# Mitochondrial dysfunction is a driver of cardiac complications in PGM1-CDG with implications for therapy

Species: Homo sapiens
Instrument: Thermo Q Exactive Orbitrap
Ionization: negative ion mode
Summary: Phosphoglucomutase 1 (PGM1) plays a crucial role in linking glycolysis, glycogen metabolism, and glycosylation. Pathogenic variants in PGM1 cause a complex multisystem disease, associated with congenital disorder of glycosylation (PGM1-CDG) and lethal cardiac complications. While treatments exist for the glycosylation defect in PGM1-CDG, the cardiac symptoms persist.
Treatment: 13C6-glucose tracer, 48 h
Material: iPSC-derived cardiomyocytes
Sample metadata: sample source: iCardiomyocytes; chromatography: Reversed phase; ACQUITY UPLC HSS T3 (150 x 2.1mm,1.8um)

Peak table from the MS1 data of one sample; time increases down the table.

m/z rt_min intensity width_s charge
118.042 8.91 5.0e5 5 -
124.991 8.91 4.8e5 5 -
314.905 8.92 2.6e6 16 -
412.882 8.92 2.4e6 13 -
287.840 8.93 6.3e5 18 -
168.832 8.93 4.8e5 10 -
166.835 8.94 1.2e6 10 -
198.918 8.94 6.4e5 11 -
202.095 8.95 9.7e6 10 1
74.940 8.95 4.4e6 9 -
256.160 8.96 8.0e6 7 1
128.035 8.96 6.9e6 3 -
201.101 8.96 1.3e6 9 -
166.837 8.96 9.4e5 10 -
260.154 8.96 8.8e5 7 1
146.032 8.96 5.3e5 6 -
144.035 8.97 6.7e5 7 -
255.098 8.97 5.1e5 6 -
200.098 8.98 1.4e7 10 -
420.226 8.98 7.7e5 7 1
364.163 8.98 4.8e5 6 -
92.035 8.99 1.7e7 2 -
180.860 8.99 6.2e5 10 -
418.229 8.99 6.2e5 7 1
91.031 9.00 1.7e6 2 -
70.946 9.01 1.6e7 3 -
128.011 9.01 5.8e6 2 -
154.928 9.01 4.3e6 10 -
164.840 9.01 3.3e6 9 -
92.928 9.01 1.9e6 9 -
156.925 9.01 1.5e6 10 -
234.799 9.01 1.3e6 9 -
230.801 9.01 1.3e6 9 -
236.804 9.01 8.2e5 9 -
235.800 9.01 7.9e5 9 -
216.928 9.02 4.1e6 10 -
234.802 9.02 2.4e6 9 -
236.799 9.02 2.0e6 9 -
94.925 9.02 1.6e6 8 -
232.801 9.02 1.3e6 9 -
